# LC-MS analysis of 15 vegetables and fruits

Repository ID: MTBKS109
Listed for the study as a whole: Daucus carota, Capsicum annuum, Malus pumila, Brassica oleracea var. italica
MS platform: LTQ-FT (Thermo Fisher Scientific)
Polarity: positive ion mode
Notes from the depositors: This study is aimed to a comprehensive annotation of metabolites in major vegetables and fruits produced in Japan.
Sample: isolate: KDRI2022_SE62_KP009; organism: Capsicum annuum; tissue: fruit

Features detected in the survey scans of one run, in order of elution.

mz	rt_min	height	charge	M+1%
463.269	50.09	2.8e6	1	28
837.357	50.09	3.7e5	1	46
701.214	50.12	5.4e5	-	-
521.150	50.12	4.2e5	1	23
555.156	50.12	4.0e5	1	24
884.296	50.12	3.8e5	-	-
537.145	50.12	3.0e5	-	-
393.103	50.12	2.9e5	-	-
836.375	50.12	2.3e5	-	-
229.180	50.12	2.3e5	1	12
685.218	50.12	1.8e5	-	-
719.224	50.17	8.9e5	1	27
737.235	50.17	4.4e5	1	28
539.161	50.17	3.1e5	1	27
597.363	50.20	3.8e5	1	36
573.166	50.20	2.0e5	1	27
1187.534	50.24	2.7e6	1	58
1169.525	50.24	9.3e5	1	58
575.181	50.24	7.5e5	1	24
557.171	50.24	6.4e5	1	25
1007.471	50.24	4.5e5	1	53
395.118	50.24	3.8e5	-	-
921.468	50.24	3.8e5	1	56
881.277	50.24	3.7e5	1	33
271.242	50.24	2.5e5	1	19
679.297	50.24	2.4e5	1	40
899.288	50.24	2.3e5	1	38
417.300	50.24	1.9e5	1	27
845.416	50.24	1.8e5	-	-
446.150	50.24	1.8e5	1	15
1204.559	50.27	5.9e5	1	60
471.171	50.27	3.6e5	1	18
1048.569	50.34	4.6e5	1	54
633.224	50.34	2.6e5	1	24
823.339	50.39	5.4e5	1	44
779.281	50.39	4.8e5	1	36
1229.583	50.39	2.9e5	1	70
665.374	50.43	7.0e5	1	36
350.217	50.43	5.1e5	1	20
1025.480	50.48	2.8e5	1	57
315.180	50.48	1.7e5	-	-
649.219	50.53	3.1e5	1	31
986.480	50.56	2.6e5	1	50
667.229	50.56	1.7e5	1	29
670.380	50.61	2.4e5	1	38
419.191	50.65	1.2e6	1	20
401.180	50.65	5.5e5	1	20
905.473	50.70	7.3e5	1	49
779.280	50.70	3.8e5	-	-
797.292	50.70	3.7e5	1	32
617.228	50.70	3.7e5	1	26
1247.593	50.70	3.4e5	1	66
743.421	50.70	3.1e5	1	44
1229.583	50.70	1.9e5	-	-
436.217	50.73	4.9e5	-	-
1264.620	50.73	1.9e5	1	53
665.375	50.77	6.4e5	1	36
908.494	50.90	2.4e5	2	94
1059.508	50.97	2.2e5	2	113
618.312	51.11	8.0e5	1	34
317.211	51.11	4.6e5	1	18
299.200	51.11	1.8e5	1	17
601.285	51.11	1.8e5	1	31
865.281	51.18	5.2e5	1	33
805.328	51.18	4.6e5	1	45
719.224	51.18	2.4e5	1	30
1350.620	51.18	2.0e5	1	75
679.299	51.18	1.9e5	1	40
401.180	51.40	2.7e5	1	21
419.191	51.40	2.4e5	1	21
580.260	51.44	3.1e5	1	27
411.113	51.50	1.3e6	1	17
753.230	51.50	1.3e6	1	31
735.219	51.50	8.5e5	1	27
591.177	51.50	7.7e5	1	24
1072.483	51.50	7.1e5	1	51
573.166	51.50	3.8e5	1	23
575.181	51.50	3.1e5	1	22
627.337	51.50	3.1e5	1	35
393.102	51.50	3.0e5	1	19
557.172	51.50	2.4e5	1	21
1055.456	51.50	2.3e5	1	61
303.232	51.50	1.8e5	1	17
395.118	51.50	1.7e5	-	-
883.292	51.54	5.6e5	1	39
1333.594	51.54	3.4e5	1	69
721.240	51.54	2.7e5	1	29
703.229	51.54	2.5e5	1	34
446.150	51.54	1.7e5	-	-
331.205	51.58	3.3e5	1	17
847.402	51.65	2.2e6	1	52
935.488	51.65	2.2e5	2	104
624.375	51.69	2.1e6	1	34
679.298	51.69	1.7e6	1	39
852.429	51.69	3.4e5	1	58
807.346	51.74	7.1e5	1	57
451.305	51.74	2.2e5	1	26
579.353	51.74	2.1e5	1	27
677.021	51.74	1.7e5	-	-
743.421	51.78	3.5e6	1	43
